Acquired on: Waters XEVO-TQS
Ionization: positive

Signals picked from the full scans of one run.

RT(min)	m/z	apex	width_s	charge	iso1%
9.69	570.771	1.1e7	25	-	-
9.69	570.835	9.5e6	16	-	-
9.74	570.579	1.3e7	51	-	-
9.74	570.643	1.3e7	54	-	-
9.74	570.131	1.2e7	111	-	-
9.74	570.067	1.2e7	54	-	-
9.74	570.707	1.0e7	47	-	-
9.74	569.939	9.2e6	19	-	-
9.85	628.187	7.8e6	25	-	-
9.85	711.334	7.7e6	25	-	-
9.95	609.625	8.7e6	85	-	-
10.01	752.362	9.1e6	111	-	-
10.06	610.201	1.0e7	85	-	-
10.06	584.021	8.2e6	35	-	-
10.06	752.426	7.9e6	47	-	-
10.11	797.871	1.0e7	101	-	-
10.11	610.137	9.3e6	142	-	-
10.11	606.168	8.8e6	123	-	-
10.11	666.720	8.0e6	38	-	-
10.11	584.789	7.6e6	28	-	-
10.17	610.073	1.0e7	139	-	-
10.22	496.262	8.8e6	51	-	-
10.22	430.201	8.3e6	111	-	-
10.27	609.945	1.2e7	120	-	-
10.27	610.265	9.9e6	60	-	-
10.32	754.602	9.7e6	265	-	-
10.32	474.562	9.6e6	123	-	-
10.32	583.957	7.6e6	28	-	-
10.38	610.009	1.0e7	149	-	-
10.38	610.329	8.5e6	32	-	-
10.38	750.378	8.4e6	104	-	-
10.38	534.669	8.2e6	32	-	-
10.43	609.689	9.4e6	127	-	-
10.43	609.561	8.3e6	13	-	-
10.43	628.507	7.8e6	60	-	-
10.48	583.829	8.0e6	32	-	-
10.53	797.935	9.9e6	130	-	-
10.53	474.050	9.8e6	120	-	-
10.53	609.817	9.5e6	92	-	-
10.53	540.046	9.2e6	60	-	-
